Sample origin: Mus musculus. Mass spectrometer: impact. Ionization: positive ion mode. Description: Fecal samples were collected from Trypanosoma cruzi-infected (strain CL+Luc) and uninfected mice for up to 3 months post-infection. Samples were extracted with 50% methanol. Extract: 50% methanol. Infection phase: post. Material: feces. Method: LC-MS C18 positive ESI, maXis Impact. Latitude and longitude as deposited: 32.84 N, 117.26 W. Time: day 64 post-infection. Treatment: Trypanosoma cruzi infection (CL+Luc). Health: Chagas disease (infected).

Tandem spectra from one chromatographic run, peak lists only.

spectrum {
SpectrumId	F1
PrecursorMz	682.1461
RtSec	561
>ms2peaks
  mz[87.050]=391
  mz[89.065]=367
  mz[99.086]=464
  mz[115.081]=486
  mz[117.096]=896
  mz[133.090]=999
  mz[144.082]=350
  mz[157.127]=403
  mz[175.136]=639
  mz[177.117]=387
  mz[233.177]=363
  mz[361.220]=232
  mz[389.252]=270
  mz[405.250]=236
  mz[447.297]=399
  mz[449.275]=260
  mz[463.289]=248
  mz[505.335]=367
  mz[535.346]=228
  mz[551.343]=213
  mz[563.378]=238
  mz[579.379]=212
  mz[593.389]=243
  mz[637.413]=264
  mz[651.433]=339
  mz[678.775]=267
  mz[679.113]=242
  mz[679.452]=444
}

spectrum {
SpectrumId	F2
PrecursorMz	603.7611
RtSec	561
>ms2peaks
  mz[89.066]=229
  mz[99.086]=346
  mz[115.081]=277
  mz[117.097]=999
  mz[133.091]=460
  mz[157.126]=328
  mz[175.138]=465
  mz[233.180]=363
  mz[313.202]=357
  mz[319.178]=227
  mz[331.213]=329
  mz[371.240]=307
  mz[377.219]=262
  mz[389.252]=741
  mz[390.258]=256
  mz[403.246]=240
  mz[432.274]=333
  mz[433.278]=265
  mz[435.261]=484
  mz[447.293]=737
  mz[461.294]=283
  mz[493.300]=233
  mz[505.336]=640
  mz[519.335]=266
  mz[551.348]=302
  mz[563.380]=427
  mz[600.392]=342
  mz[600.735]=321
}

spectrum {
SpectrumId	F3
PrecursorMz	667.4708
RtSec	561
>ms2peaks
  mz[87.051]=312
  mz[89.065]=368
  mz[99.086]=457
  mz[115.081]=479
  mz[117.097]=999
  mz[133.092]=785
  mz[157.127]=375
  mz[175.137]=499
  mz[177.117]=441
  mz[233.179]=462
  mz[389.247]=240
  mz[391.233]=260
  mz[419.262]=229
  mz[447.294]=270
  mz[449.280]=266
  mz[463.290]=310
  mz[477.306]=231
  mz[505.327]=261
  mz[535.346]=232
  mz[551.346]=217
  mz[563.373]=238
  mz[593.389]=322
  mz[637.416]=290
  mz[651.432]=278
  mz[653.406]=258
  mz[664.104]=343
  mz[664.440]=519
}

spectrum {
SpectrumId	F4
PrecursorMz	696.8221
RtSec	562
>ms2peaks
  mz[87.050]=357
  mz[89.066]=250
  mz[99.086]=322
  mz[115.081]=357
  mz[117.096]=999
  mz[133.091]=572
  mz[157.126]=226
  mz[175.137]=686
  mz[177.117]=318
  mz[233.179]=338
  mz[313.200]=212
  mz[371.241]=195
  mz[389.253]=509
  mz[426.255]=230
  mz[447.293]=483
  mz[455.276]=230
  mz[481.263]=300
  mz[484.298]=240
  mz[505.337]=389
  mz[542.339]=246
  mz[563.379]=421
  mz[597.347]=206
  mz[621.419]=323
  mz[655.386]=213
  mz[679.460]=344
  mz[693.119]=439
  mz[693.455]=844
  mz[693.790]=361
}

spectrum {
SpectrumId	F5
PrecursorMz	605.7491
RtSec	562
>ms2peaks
  mz[115.082]=394
  mz[117.096]=999
  mz[133.091]=354
  mz[157.108]=310
  mz[157.126]=265
  mz[175.137]=655
  mz[177.117]=258
  mz[233.177]=379
  mz[313.200]=444
  mz[319.176]=283
  mz[331.210]=515
  mz[371.244]=460
  mz[374.231]=271
  mz[377.214]=578
  mz[389.252]=900
  mz[403.256]=493
  mz[432.272]=334
  mz[435.257]=318
  mz[447.297]=998
  mz[448.302]=296
  mz[461.295]=353
  mz[491.310]=266
  mz[505.340]=878
  mz[519.338]=291
  mz[548.358]=291
  mz[563.381]=654
  mz[564.378]=266
  mz[603.409]=578
}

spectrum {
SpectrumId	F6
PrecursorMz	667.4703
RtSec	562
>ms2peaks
  mz[87.050]=433
  mz[89.065]=322
  mz[99.086]=363
  mz[115.081]=320
  mz[117.096]=999
  mz[133.090]=515
  mz[157.127]=350
  mz[175.138]=441
  mz[177.118]=466
  mz[233.180]=270
  mz[361.223]=215
  mz[389.252]=280
  mz[391.234]=245
  mz[419.267]=223
  mz[447.292]=346
  mz[463.292]=222
  mz[477.304]=281
  mz[505.333]=317
  mz[535.349]=202
  mz[563.376]=239
  mz[579.369]=233
  mz[593.382]=223
  mz[595.368]=226
  mz[609.381]=202
  mz[639.394]=200
  mz[651.430]=212
  mz[664.439]=273
  mz[665.447]=238
}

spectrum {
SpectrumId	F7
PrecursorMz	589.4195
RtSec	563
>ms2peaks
  mz[87.049]=285
  mz[99.086]=345
  mz[115.081]=224
  mz[117.096]=794
  mz[157.130]=253
  mz[175.138]=429
  mz[177.117]=353
  mz[186.129]=207
  mz[313.203]=412
  mz[331.210]=474
  mz[333.189]=263
  mz[371.244]=213
  mz[375.237]=240
  mz[381.240]=236
  mz[389.254]=987
  mz[391.236]=285
  mz[410.261]=323
  mz[439.283]=317
  mz[447.295]=999
  mz[448.296]=388
  mz[449.277]=310
  mz[468.301]=261
  mz[505.338]=746
  mz[507.317]=378
  mz[526.343]=202
  mz[563.377]=754
  mz[565.358]=450
  mz[587.550]=228
}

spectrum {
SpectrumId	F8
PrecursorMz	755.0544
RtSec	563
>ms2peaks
  mz[87.049]=169
  mz[99.087]=323
  mz[115.080]=333
  mz[117.096]=999
  mz[133.092]=190
  mz[157.108]=360
  mz[157.127]=374
  mz[175.138]=864
  mz[186.129]=441
  mz[215.152]=186
  mz[233.179]=531
  mz[313.199]=208
  mz[331.213]=283
  mz[371.240]=155
  mz[389.253]=702
  mz[447.295]=859
  mz[448.296]=185
  mz[505.336]=855
  mz[506.341]=276
  mz[563.378]=763
  mz[564.381]=201
  mz[621.419]=598
  mz[622.424]=218
  mz[679.461]=462
  mz[680.466]=209
  mz[698.128]=159
  mz[698.463]=196
  mz[737.503]=358
}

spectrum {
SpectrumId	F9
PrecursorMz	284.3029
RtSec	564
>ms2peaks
  mz[69.076]=523
  mz[70.073]=337
  mz[83.095]=483
  mz[84.086]=999
  mz[85.107]=307
  mz[97.107]=358
  mz[98.102]=293
  mz[266.282]=757
}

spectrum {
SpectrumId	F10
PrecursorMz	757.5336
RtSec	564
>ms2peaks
  mz[87.050]=199
  mz[99.086]=208
  mz[115.081]=238
  mz[117.096]=813
  mz[133.090]=135
  mz[157.109]=380
  mz[157.126]=334
  mz[175.137]=680
  mz[186.129]=429
  mz[215.150]=268
  mz[233.179]=458
  mz[313.201]=277
  mz[331.212]=316
  mz[371.244]=139
  mz[389.253]=793
  mz[390.259]=136
  mz[447.295]=999
  mz[448.299]=267
  mz[505.337]=892
  mz[506.338]=259
  mz[563.379]=806
  mz[564.381]=240
  mz[621.421]=624
  mz[622.424]=232
  mz[679.462]=639
  mz[680.462]=166
  mz[737.508]=519
  mz[738.506]=159
}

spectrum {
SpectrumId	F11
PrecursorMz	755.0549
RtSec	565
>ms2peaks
  mz[87.051]=237
  mz[99.086]=240
  mz[108.091]=197
  mz[115.081]=303
  mz[117.096]=999
  mz[157.109]=327
  mz[157.126]=377
  mz[175.138]=872
  mz[186.129]=426
  mz[215.150]=215
  mz[233.178]=551
  mz[313.200]=202
  mz[331.212]=288
  mz[371.242]=151
  mz[389.254]=840
  mz[390.257]=152
  mz[447.295]=995
  mz[448.300]=274
  mz[505.336]=840
  mz[506.336]=229
  mz[563.377]=759
  mz[564.383]=242
  mz[621.420]=667
  mz[622.421]=231
  mz[679.461]=576
  mz[680.465]=220
  mz[737.502]=424
  mz[738.510]=172
}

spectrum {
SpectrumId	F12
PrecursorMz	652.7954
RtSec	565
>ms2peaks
  mz[87.050]=359
  mz[89.066]=347
  mz[99.086]=545
  mz[108.091]=315
  mz[115.080]=666
  mz[117.096]=999
  mz[133.091]=815
  mz[157.127]=679
  mz[175.138]=970
  mz[177.117]=493
  mz[233.179]=540
  mz[389.254]=702
  mz[433.282]=369
  mz[447.292]=636
  mz[477.305]=313
  mz[491.323]=306
  mz[505.336]=595
  mz[506.340]=308
  mz[521.329]=333
  mz[563.374]=460
  mz[593.386]=303
  mz[607.404]=318
  mz[621.423]=346
  mz[623.395]=308
  mz[637.415]=327
  mz[639.390]=307
  mz[649.430]=553
  mz[649.760]=663
}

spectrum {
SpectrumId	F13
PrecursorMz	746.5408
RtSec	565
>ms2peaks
  mz[87.050]=325
  mz[99.086]=414
  mz[108.091]=203
  mz[115.080]=286
  mz[117.095]=926
  mz[133.092]=359
  mz[157.127]=404
  mz[175.138]=817
  mz[177.117]=241
  mz[186.129]=172
  mz[233.179]=431
  mz[313.203]=223
  mz[331.212]=243
  mz[371.244]=205
  mz[389.253]=546
  mz[390.258]=156
  mz[438.287]=157
  mz[447.295]=710
  mz[448.297]=199
  mz[503.318]=160
  mz[505.339]=662
  mz[506.344]=155
  mz[563.378]=558
  mz[621.420]=481
  mz[622.424]=223
  mz[679.462]=359
  mz[737.499]=378
  mz[744.847]=999
}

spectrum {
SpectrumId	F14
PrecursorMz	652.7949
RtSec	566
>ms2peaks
  mz[87.049]=320
  mz[89.066]=407
  mz[99.086]=432
  mz[115.081]=498
  mz[117.097]=999
  mz[133.090]=562
  mz[144.083]=255
  mz[157.127]=448
  mz[175.138]=738
  mz[177.117]=322
  mz[233.178]=249
  mz[331.210]=301
  mz[349.188]=330
  mz[371.243]=242
  mz[375.237]=252
  mz[389.250]=573
  mz[418.257]=272
  mz[433.281]=238
  mz[447.295]=873
  mz[477.304]=246
  mz[491.323]=233
  mz[505.333]=704
  mz[563.374]=448
  mz[581.353]=374
  mz[621.420]=526
  mz[639.397]=414
  mz[649.430]=315
  mz[649.761]=336
}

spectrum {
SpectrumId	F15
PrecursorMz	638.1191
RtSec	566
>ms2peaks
  mz[87.050]=372
  mz[89.065]=253
  mz[99.086]=367
  mz[115.080]=261
  mz[117.096]=999
  mz[133.091]=589
  mz[157.127]=406
  mz[175.137]=831
  mz[233.178]=334
  mz[389.252]=368
  mz[405.249]=276
  mz[419.265]=292
  mz[447.295]=373
  mz[449.276]=303
  mz[463.291]=347
  mz[477.305]=304
  mz[505.336]=450
  mz[563.382]=282
  mz[565.353]=252
  mz[579.373]=261
  mz[593.389]=259
  mz[623.401]=273
  mz[634.756]=290
  mz[635.094]=404
  mz[635.413]=823
  mz[635.664]=816
  mz[635.912]=798
  mz[636.164]=414
}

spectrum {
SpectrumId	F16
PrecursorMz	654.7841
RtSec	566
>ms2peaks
  mz[87.050]=286
  mz[99.086]=417
  mz[115.081]=422
  mz[117.096]=794
  mz[133.091]=705
  mz[157.127]=349
  mz[175.138]=638
  mz[177.117]=357
  mz[233.181]=328
  mz[313.201]=281
  mz[331.212]=289
  mz[349.185]=396
  mz[371.242]=392
  mz[380.250]=240
  mz[389.252]=712
  mz[407.228]=365
  mz[418.256]=313
  mz[433.277]=278
  mz[447.295]=999
  mz[448.296]=280
  mz[465.272]=243
  mz[476.298]=273
  mz[491.321]=350
  mz[505.332]=767
  mz[563.374]=699
  mz[564.381]=322
  mz[621.421]=668
  mz[639.396]=367
}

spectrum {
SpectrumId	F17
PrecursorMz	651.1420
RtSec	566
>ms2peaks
  mz[89.065]=257
  mz[99.085]=229
  mz[115.081]=241
  mz[117.096]=725
  mz[133.091]=388
  mz[144.082]=222
  mz[157.126]=208
  mz[175.137]=604
  mz[177.116]=226
  mz[233.179]=275
  mz[313.200]=265
  mz[349.188]=322
  mz[389.252]=531
  mz[447.293]=766
  mz[465.268]=208
  mz[505.333]=648
  mz[523.312]=186
  mz[563.375]=523
  mz[581.354]=196
  mz[621.415]=446
  mz[639.393]=372
  mz[648.437]=519
  mz[648.688]=591
  mz[648.758]=833
  mz[648.937]=460
  mz[649.092]=999
  mz[649.192]=265
  mz[649.426]=674
}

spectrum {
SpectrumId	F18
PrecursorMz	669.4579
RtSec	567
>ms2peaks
  mz[87.051]=392
  mz[99.086]=341
  mz[117.096]=933
  mz[133.091]=413
  mz[157.127]=488
  mz[175.138]=671
  mz[177.117]=320
  mz[186.127]=359
  mz[233.179]=597
  mz[331.211]=329
  mz[382.230]=404
  mz[389.254]=893
  mz[393.214]=629
  mz[411.248]=428
  mz[440.270]=399
  mz[447.292]=999
  mz[469.291]=481
  mz[469.795]=294
  mz[498.309]=356
  mz[505.337]=848
  mz[527.331]=458
  mz[563.379]=742
  mz[564.379]=292
  mz[567.336]=464
  mz[585.374]=334
  mz[621.418]=714
  mz[622.423]=289
  mz[625.376]=418
}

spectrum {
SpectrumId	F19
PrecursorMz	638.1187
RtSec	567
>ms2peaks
  mz[87.050]=387
  mz[89.066]=295
  mz[99.086]=408
  mz[115.081]=469
  mz[117.096]=999
  mz[133.090]=559
  mz[157.128]=397
  mz[175.138]=935
  mz[177.118]=288
  mz[233.179]=335
  mz[313.203]=269
  mz[363.201]=285
  mz[389.254]=608
  mz[421.244]=251
  mz[433.278]=316
  mz[435.261]=273
  mz[447.294]=682
  mz[479.286]=263
  mz[491.318]=282
  mz[505.335]=647
  mz[563.382]=531
  mz[607.405]=277
  mz[621.419]=423
  mz[635.093]=296
  mz[635.412]=575
  mz[635.659]=594
  mz[635.912]=493
  mz[636.167]=343
}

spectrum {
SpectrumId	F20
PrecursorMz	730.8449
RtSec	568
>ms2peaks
  mz[87.050]=449
  mz[89.065]=285
  mz[99.086]=517
  mz[108.092]=244
  mz[115.080]=388
  mz[117.096]=999
  mz[133.091]=765
  mz[157.128]=537
  mz[175.137]=877
  mz[177.116]=332
  mz[233.177]=305
  mz[447.292]=261
  mz[491.319]=195
  mz[505.332]=206
  mz[535.337]=186
  mz[549.360]=195
  mz[593.388]=186
  mz[669.407]=201
  mz[678.443]=326
  mz[679.458]=205
  mz[683.421]=213
  mz[709.473]=227
  mz[727.144]=695
  mz[727.472]=882
  mz[727.808]=474
  mz[728.147]=260
  mz[728.498]=594
  mz[728.998]=424
}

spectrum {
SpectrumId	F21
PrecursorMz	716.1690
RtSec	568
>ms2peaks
  mz[87.050]=292
  mz[89.065]=372
  mz[99.086]=438
  mz[115.081]=345
  mz[117.096]=999
  mz[133.091]=678
  mz[144.083]=241
  mz[157.127]=476
  mz[175.137]=699
  mz[177.117]=363
  mz[233.178]=423
  mz[393.212]=251
  mz[419.263]=222
  mz[447.289]=269
  mz[507.319]=230
  mz[579.371]=224
  mz[623.401]=204
  mz[637.412]=211
  mz[651.428]=211
  mz[653.414]=249
  mz[681.438]=230
  mz[695.456]=251
  mz[709.478]=303
  mz[711.454]=251
  mz[712.464]=312
  mz[712.802]=482
  mz[713.137]=436
  mz[713.470]=288
}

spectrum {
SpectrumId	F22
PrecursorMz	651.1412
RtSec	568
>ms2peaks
  mz[87.050]=84
  mz[117.096]=265
  mz[133.091]=99
  mz[157.127]=112
  mz[175.137]=183
  mz[233.180]=101
  mz[313.199]=101
  mz[331.211]=90
  mz[349.186]=138
  mz[371.242]=97
  mz[389.253]=288
  mz[407.229]=117
  mz[418.257]=113
  mz[447.292]=351
  mz[505.334]=260
  mz[563.374]=209
  mz[581.356]=134
  mz[621.418]=235
  mz[625.087]=86
  mz[625.420]=93
  mz[639.396]=170
  mz[648.436]=163
  mz[648.692]=223
  mz[648.759]=880
  mz[648.941]=211
  mz[649.093]=999
  mz[649.188]=97
  mz[649.426]=654
}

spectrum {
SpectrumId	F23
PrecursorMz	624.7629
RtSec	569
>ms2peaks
  mz[87.050]=105
  mz[89.066]=81
  mz[99.086]=104
  mz[115.081]=94
  mz[117.096]=263
  mz[133.091]=102
  mz[157.127]=134
  mz[175.137]=187
  mz[177.117]=104
  mz[233.179]=105
  mz[331.212]=97
  mz[375.239]=81
  mz[377.216]=121
  mz[389.254]=172
  mz[403.252]=95
  mz[433.282]=113
  mz[447.294]=220
  mz[461.295]=84
  mz[490.313]=110
  mz[491.320]=99
  mz[505.338]=168
  mz[540.008]=80
  mz[551.346]=88
  mz[563.380]=127
  mz[609.386]=124
  mz[621.421]=187
  mz[622.029]=999
  mz[623.033]=158
}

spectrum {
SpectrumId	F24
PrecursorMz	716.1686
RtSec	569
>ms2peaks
  mz[87.050]=389
  mz[89.065]=306
  mz[99.086]=494
  mz[115.080]=384
  mz[117.097]=999
  mz[133.090]=651
  mz[144.082]=348
  mz[157.127]=534
  mz[166.093]=250
  mz[175.138]=786
  mz[177.116]=486
  mz[233.179]=487
  mz[391.235]=241
  mz[419.265]=222
  mz[447.290]=349
  mz[505.325]=233
  mz[535.342]=270
  mz[563.377]=235
  mz[637.411]=258
  mz[651.429]=267
  mz[653.414]=225
  mz[663.434]=248
  mz[683.428]=226
  mz[695.458]=293
  mz[709.473]=230
  mz[712.804]=477
  mz[713.140]=454
  mz[713.468]=278
}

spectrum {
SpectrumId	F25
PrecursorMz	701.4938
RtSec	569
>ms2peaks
  mz[87.050]=205
  mz[89.066]=160
  mz[99.086]=244
  mz[115.081]=228
  mz[117.097]=501
  mz[133.091]=438
  mz[157.127]=297
  mz[175.137]=445
  mz[177.116]=272
  mz[233.180]=281
  mz[410.262]=166
  mz[417.267]=150
  mz[447.291]=145
  mz[449.276]=183
  mz[477.302]=152
  mz[505.332]=143
  mz[579.377]=187
  mz[609.384]=150
  mz[623.398]=158
  mz[637.411]=167
  mz[667.429]=190
  mz[681.442]=195
  mz[695.457]=185
  mz[698.127]=237
  mz[698.455]=999
  mz[698.798]=264
  mz[698.953]=540
  mz[699.456]=342
}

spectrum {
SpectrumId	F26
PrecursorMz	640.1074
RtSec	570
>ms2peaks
  mz[99.086]=296
  mz[117.096]=999
  mz[133.090]=383
  mz[157.108]=293
  mz[157.127]=309
  mz[175.137]=628
  mz[233.179]=406
  mz[305.161]=315
  mz[313.204]=305
  mz[331.213]=337
  mz[363.202]=307
  mz[367.226]=287
  mz[389.254]=835
  mz[421.244]=322
  mz[425.265]=339
  mz[447.295]=900
  mz[448.297]=282
  mz[454.286]=336
  mz[483.307]=288
  mz[505.337]=866
  mz[512.327]=349
  mz[541.348]=310
  mz[563.382]=573
  mz[595.370]=298
  mz[621.422]=568
  mz[637.432]=429
  mz[637.682]=465
  mz[637.937]=318
}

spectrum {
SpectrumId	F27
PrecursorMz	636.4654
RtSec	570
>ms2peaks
  mz[89.065]=141
  mz[99.087]=205
  mz[115.081]=137
  mz[117.096]=624
  mz[133.091]=262
  mz[157.127]=174
  mz[175.137]=278
  mz[233.180]=237
  mz[305.160]=160
  mz[313.201]=193
  mz[331.214]=148
  mz[363.202]=194
  mz[367.224]=158
  mz[389.255]=460
  mz[396.243]=167
  mz[425.265]=182
  mz[447.296]=517
  mz[448.299]=181
  mz[454.284]=156
  mz[483.310]=190
  mz[505.337]=362
  mz[537.329]=143
  mz[563.377]=279
  mz[595.370]=219
  mz[621.419]=342
  mz[634.084]=999
  mz[634.418]=947
  mz[634.752]=582
}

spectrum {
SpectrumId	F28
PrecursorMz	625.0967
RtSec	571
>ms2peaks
  mz[87.050]=137
  mz[99.086]=191
  mz[115.080]=122
  mz[117.096]=388
  mz[133.091]=159
  mz[157.127]=135
  mz[175.138]=315
  mz[233.179]=138
  mz[313.202]=171
  mz[319.177]=159
  mz[331.212]=149
  mz[371.245]=152
  mz[377.217]=161
  mz[389.253]=389
  mz[403.252]=174
  mz[432.274]=171
  mz[435.258]=173
  mz[447.294]=525
  mz[461.295]=241
  mz[490.314]=142
  mz[491.321]=128
  mz[505.336]=355
  mz[551.343]=148
  mz[563.376]=235
  mz[609.383]=154
  mz[621.421]=278
  mz[622.029]=999
  mz[623.032]=206
}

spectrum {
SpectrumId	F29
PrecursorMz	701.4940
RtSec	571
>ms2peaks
  mz[87.050]=291
  mz[89.065]=278
  mz[99.086]=338
  mz[115.080]=218
  mz[117.096]=627
  mz[133.091]=469
  mz[157.127]=375
  mz[175.138]=472
  mz[177.117]=285
  mz[233.180]=296
  mz[405.249]=218
  mz[419.261]=190
  mz[435.258]=179
  mz[447.287]=208
  mz[477.306]=202
  mz[505.334]=260
  mz[565.359]=204
  mz[593.389]=234
  mz[609.385]=189
  mz[637.414]=184
  mz[651.428]=186
  mz[667.430]=223
  mz[697.437]=179
  mz[698.133]=282
  mz[698.458]=999
  mz[698.795]=207
  mz[698.957]=495
  mz[699.460]=396
}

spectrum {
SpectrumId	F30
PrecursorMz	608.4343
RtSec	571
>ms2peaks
  mz[87.050]=321
  mz[89.066]=265
  mz[99.086]=366
  mz[115.080]=366
  mz[117.096]=954
  mz[133.091]=559
  mz[157.111]=315
  mz[157.128]=501
  mz[175.137]=603
  mz[233.179]=431
  mz[313.202]=347
  mz[331.210]=421
  mz[333.191]=291
  mz[371.243]=276
  mz[381.238]=287
  mz[389.252]=779
  mz[391.235]=350
  mz[433.275]=278
  mz[447.296]=999
  mz[449.273]=501
  mz[468.302]=308
  mz[505.338]=756
  mz[506.344]=306
  mz[507.316]=418
  mz[563.376]=601
  mz[565.362]=371
  mz[605.399]=429
  mz[605.737]=302
}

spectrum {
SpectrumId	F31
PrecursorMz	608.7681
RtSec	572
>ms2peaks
  mz[87.050]=301
  mz[89.066]=249
  mz[99.086]=337
  mz[115.080]=293
  mz[117.096]=999
  mz[133.090]=256
  mz[157.128]=334
  mz[175.138]=565
  mz[233.179]=299
  mz[313.200]=329
  mz[331.212]=351
  mz[333.195]=272
  mz[381.240]=213
  mz[389.254]=807
  mz[391.232]=407
  mz[410.262]=299
  mz[439.284]=289
  mz[447.297]=942
  mz[448.300]=213
  mz[449.274]=431
  mz[468.300]=284
  mz[497.324]=198
  mz[505.336]=528
  mz[506.340]=212
  mz[507.320]=369
  mz[563.379]=590
  mz[565.359]=309
  mz[605.401]=358
}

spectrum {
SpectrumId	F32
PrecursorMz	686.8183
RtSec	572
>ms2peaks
  mz[87.050]=350
  mz[89.067]=338
  mz[99.086]=376
  mz[115.080]=310
  mz[117.096]=999
  mz[133.091]=607
  mz[157.127]=489
  mz[175.138]=707
  mz[177.117]=318
  mz[233.179]=297
  mz[389.252]=355
  mz[391.233]=277
  mz[405.250]=380
  mz[419.262]=323
  mz[433.280]=275
  mz[447.293]=394
  mz[477.307]=370
  mz[505.334]=382
  mz[563.374]=272
  mz[623.399]=309
  mz[637.416]=326
  mz[651.431]=278
  mz[653.409]=313
  mz[683.450]=586
  mz[683.785]=474
  mz[684.120]=365
  mz[684.966]=344
  mz[685.217]=371
}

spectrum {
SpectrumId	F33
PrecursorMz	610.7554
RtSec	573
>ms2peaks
  mz[89.065]=342
  mz[99.086]=287
  mz[117.096]=626
  mz[133.090]=269
  mz[157.128]=305
  mz[175.138]=682
  mz[177.117]=297
  mz[233.179]=285
  mz[255.159]=258
  mz[313.203]=328
  mz[331.212]=358
  mz[371.239]=283
  mz[380.252]=286
  mz[381.239]=288
  mz[389.255]=999
  mz[391.232]=470
  mz[410.261]=445
  mz[410.757]=252
  mz[433.280]=285
  mz[447.294]=935
  mz[449.276]=434
  mz[468.301]=358
  mz[468.801]=301
  mz[497.324]=262
  mz[505.335]=829
  mz[507.320]=313
  mz[563.379]=642
  mz[565.361]=307
}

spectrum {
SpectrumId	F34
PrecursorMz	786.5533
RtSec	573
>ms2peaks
  mz[99.086]=20
  mz[115.081]=19
  mz[117.096]=63
  mz[157.109]=33
  mz[157.127]=33
  mz[175.137]=52
  mz[186.129]=47
  mz[215.149]=18
  mz[233.178]=43
  mz[244.171]=12
  mz[313.201]=23
  mz[331.211]=26
  mz[371.242]=16
  mz[389.254]=63
  mz[390.256]=11
  mz[447.295]=80
  mz[448.296]=19
  mz[505.337]=76
  mz[506.340]=22
  mz[563.378]=69
  mz[564.385]=21
  mz[621.421]=62
  mz[622.424]=20
  mz[679.461]=56
  mz[680.466]=21
  mz[737.504]=48
  mz[738.504]=18
  mz[786.542]=999
}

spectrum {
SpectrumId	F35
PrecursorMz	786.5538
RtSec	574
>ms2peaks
  mz[99.086]=17
  mz[115.080]=15
  mz[117.096]=64
  mz[157.109]=32
  mz[157.127]=25
  mz[175.138]=44
  mz[186.128]=33
  mz[215.150]=20
  mz[233.179]=30
  mz[244.170]=12
  mz[313.201]=17
  mz[331.214]=22
  mz[371.243]=19
  mz[389.253]=68
  mz[390.258]=14
  mz[447.295]=84
  mz[448.297]=19
  mz[505.336]=81
  mz[506.341]=24
  mz[563.379]=73
  mz[564.382]=25
  mz[621.419]=66
  mz[622.423]=24
  mz[679.461]=57
  mz[680.465]=21
  mz[737.503]=45
  mz[738.506]=16
  mz[786.542]=999
}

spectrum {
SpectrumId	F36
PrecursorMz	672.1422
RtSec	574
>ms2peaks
  mz[87.050]=328
  mz[89.065]=316
  mz[99.086]=493
  mz[115.080]=316
  mz[117.096]=999
  mz[133.091]=571
  mz[151.091]=287
  mz[157.127]=477
  mz[175.138]=504
  mz[177.117]=290
  mz[233.178]=382
  mz[377.220]=294
  mz[391.235]=279
  mz[419.264]=342
  mz[447.293]=302
  mz[477.306]=408
  mz[505.334]=312
  mz[521.333]=346
  mz[535.347]=291
  mz[579.372]=334
  mz[593.388]=278
  mz[609.383]=286
  mz[623.400]=317
  mz[651.430]=400
  mz[667.425]=296
  mz[668.775]=380
  mz[669.108]=640
  mz[669.440]=518
}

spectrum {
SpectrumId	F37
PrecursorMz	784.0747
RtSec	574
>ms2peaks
  mz[99.086]=128
  mz[115.081]=159
  mz[117.096]=609
  mz[157.109]=201
  mz[157.126]=227
  mz[175.137]=519
  mz[186.129]=255
  mz[233.178]=307
  mz[313.202]=148
  mz[331.213]=148
  mz[389.253]=434
  mz[447.294]=547
  mz[448.300]=163
  mz[505.337]=523
  mz[506.339]=147
  mz[563.378]=482
  mz[564.381]=190
  mz[621.419]=442
  mz[622.424]=138
  mz[679.462]=387
  mz[680.467]=142
  mz[737.503]=258
  mz[738.505]=119
  mz[780.850]=808
  mz[781.183]=999
  mz[781.518]=716
  mz[781.853]=421
  mz[782.187]=130
}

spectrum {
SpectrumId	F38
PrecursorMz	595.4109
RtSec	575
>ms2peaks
  mz[87.050]=224
  mz[99.086]=217
  mz[115.081]=243
  mz[117.096]=881
  mz[133.092]=269
  mz[157.127]=261
  mz[175.138]=398
  mz[191.133]=195
  mz[233.180]=229
  mz[313.202]=454
  mz[331.213]=261
  mz[347.209]=224
  mz[371.244]=241
  mz[388.248]=239
  mz[389.256]=762
  mz[405.250]=371
  mz[417.269]=224
  mz[446.289]=247
  mz[446.790]=201
  mz[447.294]=999
  mz[463.288]=363
  mz[475.307]=350
  mz[504.329]=193
  mz[505.337]=830
  mz[506.342]=238
  mz[521.330]=296
  mz[563.379]=603
  mz[579.372]=365
}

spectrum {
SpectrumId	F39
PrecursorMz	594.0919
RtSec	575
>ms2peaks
  mz[87.051]=218
  mz[115.082]=254
  mz[117.096]=800
  mz[157.128]=376
  mz[175.137]=638
  mz[186.129]=356
  mz[233.179]=298
  mz[313.206]=314
  mz[347.208]=331
  mz[351.229]=241
  mz[371.243]=218
  mz[388.247]=220
  mz[389.252]=798
  mz[405.249]=425
  mz[446.289]=320
  mz[447.295]=999
  mz[448.301]=265
  mz[463.291]=510
  mz[475.306]=246
  mz[504.329]=243
  mz[505.337]=780
  mz[521.330]=328
  mz[563.378]=618
  mz[579.378]=383
  mz[580.378]=221
  mz[591.392]=344
  mz[591.634]=270
  mz[591.891]=364
}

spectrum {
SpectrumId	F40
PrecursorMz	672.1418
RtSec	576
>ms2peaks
  mz[87.050]=251
  mz[89.066]=247
  mz[99.085]=460
  mz[115.081]=416
  mz[117.096]=999
  mz[133.091]=676
  mz[157.126]=338
  mz[175.138]=552
  mz[177.117]=360
  mz[233.178]=300
  mz[349.189]=237
  mz[375.240]=217
  mz[389.249]=381
  mz[419.263]=221
  mz[433.280]=231
  mz[447.293]=492
  mz[477.304]=245
  mz[491.318]=225
  mz[505.334]=423
  mz[563.379]=375
  mz[593.395]=232
  mz[621.417]=287
  mz[639.395]=248
  mz[651.429]=224
  mz[668.438]=260
  mz[668.774]=411
  mz[669.111]=425
  mz[669.441]=309
}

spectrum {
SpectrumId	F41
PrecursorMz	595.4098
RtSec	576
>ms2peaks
  mz[87.051]=206
  mz[99.086]=239
  mz[117.096]=838
  mz[133.091]=249
  mz[157.108]=243
  mz[157.128]=222
  mz[175.137]=525
  mz[233.180]=292
  mz[313.204]=262
  mz[331.210]=338
  mz[347.207]=415
  mz[371.244]=317
  mz[380.253]=260
  mz[388.245]=317
  mz[389.255]=932
  mz[405.249]=530
  mz[417.271]=363
  mz[429.288]=200
  mz[446.290]=445
  mz[446.789]=295
  mz[447.295]=999
  mz[463.291]=343
  mz[475.309]=336
  mz[504.326]=270
  mz[505.336]=860
  mz[521.335]=347
  mz[563.378]=728
  mz[579.374]=482
}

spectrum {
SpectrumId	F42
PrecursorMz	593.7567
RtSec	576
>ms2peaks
  mz[99.086]=301
  mz[115.081]=343
  mz[117.097]=999
  mz[133.091]=420
  mz[157.128]=328
  mz[175.138]=532
  mz[233.178]=258
  mz[313.203]=362
  mz[331.214]=404
  mz[347.206]=339
  mz[359.228]=254
  mz[380.250]=307
  mz[389.255]=906
  mz[405.253]=439
  mz[409.270]=278
  mz[417.268]=398
  mz[446.289]=445
  mz[447.296]=988
  mz[448.300]=373
  mz[463.291]=460
  mz[475.310]=344
  mz[505.337]=891
  mz[521.334]=361
  mz[563.376]=748
  mz[579.369]=469
  mz[591.385]=312
  mz[591.636]=393
  mz[591.886]=348
}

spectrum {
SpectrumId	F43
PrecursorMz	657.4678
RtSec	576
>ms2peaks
  mz[87.050]=339
  mz[99.085]=328
  mz[115.080]=414
  mz[117.096]=999
  mz[133.091]=453
  mz[157.128]=325
  mz[175.138]=625
  mz[177.117]=341
  mz[233.179]=402
  mz[389.252]=353
  mz[405.251]=442
  mz[410.259]=262
  mz[419.265]=303
  mz[447.296]=502
  mz[449.276]=329
  mz[463.291]=257
  mz[477.305]=272
  mz[505.337]=277
  mz[521.337]=314
  mz[535.349]=293
  mz[563.375]=336
  mz[565.356]=259
  mz[621.418]=339
  mz[637.415]=257
  mz[651.429]=328
  mz[654.103]=449
  mz[654.432]=527
  mz[654.767]=335
}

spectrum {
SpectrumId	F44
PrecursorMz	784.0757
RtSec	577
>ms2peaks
  mz[87.050]=183
  mz[99.086]=217
  mz[115.080]=246
  mz[117.096]=776
  mz[157.110]=220
  mz[157.126]=284
  mz[175.137]=632
  mz[186.128]=325
  mz[233.178]=398
  mz[313.201]=167
  mz[331.215]=248
  mz[389.254]=641
  mz[447.294]=807
  mz[448.299]=212
  mz[505.336]=707
  mz[506.340]=171
  mz[563.379]=695
  mz[564.379]=252
  mz[621.419]=555
  mz[622.423]=233
  mz[679.460]=579
  mz[680.466]=224
  mz[737.505]=426
  mz[780.848]=846
  mz[781.185]=999
  mz[781.516]=720
  mz[781.852]=344
  mz[782.188]=188
}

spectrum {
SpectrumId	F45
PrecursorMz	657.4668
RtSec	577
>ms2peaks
  mz[87.049]=389
  mz[89.066]=466
  mz[99.086]=510
  mz[115.081]=545
  mz[117.096]=999
  mz[133.092]=596
  mz[157.127]=602
  mz[175.138]=848
  mz[177.117]=297
  mz[233.181]=360
  mz[363.204]=316
  mz[389.253]=567
  mz[419.267]=311
  mz[421.243]=296
  mz[447.294]=556
  mz[449.272]=303
  mz[463.292]=295
  mz[477.302]=313
  mz[491.320]=393
  mz[505.338]=572
  mz[535.343]=304
  mz[563.379]=545
  mz[595.370]=344
  mz[621.418]=384
  mz[651.430]=504
  mz[653.411]=314
  mz[654.100]=369
  mz[654.438]=509
}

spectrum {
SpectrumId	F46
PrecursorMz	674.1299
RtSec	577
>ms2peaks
  mz[99.086]=310
  mz[115.081]=297
  mz[117.096]=877
  mz[133.091]=426
  mz[157.128]=306
  mz[175.138]=512
  mz[177.116]=235
  mz[186.128]=252
  mz[233.178]=285
  mz[313.202]=263
  mz[331.210]=289
  mz[349.187]=342
  mz[389.250]=721
  mz[407.228]=270
  mz[418.258]=372
  mz[447.291]=999
  mz[447.782]=220
  mz[448.295]=252
  mz[476.300]=382
  mz[505.331]=750
  mz[506.341]=263
  mz[534.339]=282
  mz[563.375]=666
  mz[581.357]=219
  mz[621.419]=596
  mz[622.418]=243
  mz[639.396]=371
  mz[665.445]=211
}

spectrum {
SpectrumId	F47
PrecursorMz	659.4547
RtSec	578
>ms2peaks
  mz[89.066]=319
  mz[99.086]=360
  mz[115.081]=477
  mz[117.096]=999
  mz[133.091]=579
  mz[157.127]=371
  mz[175.137]=833
  mz[177.118]=378
  mz[233.179]=365
  mz[305.160]=324
  mz[331.213]=298
  mz[363.202]=319
  mz[367.225]=288
  mz[375.240]=279
  mz[389.256]=692
  mz[396.245]=377
  mz[421.245]=379
  mz[425.266]=298
  mz[433.280]=328
  mz[447.296]=872
  mz[454.284]=310
  mz[483.307]=378
  mz[505.337]=592
  mz[512.328]=364
  mz[563.380]=387
  mz[607.405]=293
  mz[621.423]=505
  mz[653.408]=359
}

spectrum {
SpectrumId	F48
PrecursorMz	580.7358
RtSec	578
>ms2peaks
  mz[87.050]=317
  mz[99.086]=581
  mz[115.080]=396
  mz[117.096]=830
  mz[157.127]=430
  mz[175.136]=608
  mz[233.178]=302
  mz[313.199]=432
  mz[331.214]=358
  mz[361.224]=451
  mz[375.240]=293
  mz[380.250]=273
  mz[389.254]=941
  mz[390.260]=256
  mz[419.264]=529
  mz[424.275]=477
  mz[424.775]=266
  mz[447.295]=999
  mz[448.304]=306
  mz[453.295]=322
  mz[477.307]=593
  mz[482.316]=386
  mz[505.338]=894
  mz[506.342]=263
  mz[535.349]=571
  mz[563.378]=643
}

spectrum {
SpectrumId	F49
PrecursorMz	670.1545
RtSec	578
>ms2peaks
  mz[99.085]=107
  mz[115.081]=108
  mz[117.096]=290
  mz[133.090]=138
  mz[157.108]=93
  mz[157.128]=135
  mz[175.138]=285
  mz[233.180]=115
  mz[313.202]=90
  mz[331.212]=94
  mz[349.187]=148
  mz[389.251]=258
  mz[407.228]=122
  mz[418.259]=109
  mz[447.293]=331
  mz[465.271]=97
  mz[476.301]=95
  mz[505.335]=309
  mz[506.340]=88
  mz[523.312]=99
  mz[563.373]=271
  mz[581.353]=105
  mz[621.419]=246
  mz[639.395]=177
  mz[644.096]=86
  mz[644.433]=120
  mz[668.105]=802
  mz[668.440]=999
}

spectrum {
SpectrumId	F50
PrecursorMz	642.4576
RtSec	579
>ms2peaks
  mz[87.050]=342
  mz[89.065]=301
  mz[99.086]=264
  mz[115.081]=344
  mz[117.096]=850
  mz[133.091]=398
  mz[157.126]=370
  mz[175.138]=505
  mz[233.177]=257
  mz[389.254]=377
  mz[419.265]=235
  mz[447.296]=519
  mz[463.290]=230
  mz[491.320]=257
  mz[505.336]=443
  mz[549.361]=247
  mz[563.380]=403
  mz[607.410]=228
  mz[609.385]=292
  mz[621.416]=240
  mz[637.414]=251
  mz[638.919]=275
  mz[639.168]=640
  mz[639.419]=999
  mz[639.667]=252
  mz[639.759]=398
  mz[640.096]=260
  mz[640.417]=246
}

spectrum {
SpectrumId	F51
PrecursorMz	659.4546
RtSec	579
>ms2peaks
  mz[89.066]=275
  mz[99.086]=274
  mz[117.096]=782
  mz[133.090]=394
  mz[157.128]=272
  mz[175.137]=660
  mz[186.129]=290
  mz[233.180]=319
  mz[305.160]=286
  mz[313.202]=286
  mz[363.201]=339
  mz[371.243]=273
  mz[389.254]=636
  mz[421.242]=314
  mz[425.266]=322
  mz[433.280]=300
  mz[447.295]=999
  mz[454.286]=324
  mz[454.788]=260
  mz[483.308]=335
  mz[505.336]=777
  mz[512.328]=360
  mz[541.350]=307
  mz[563.378]=611
  mz[564.383]=263
  mz[595.371]=347
  mz[621.420]=560
  mz[653.411]=481
}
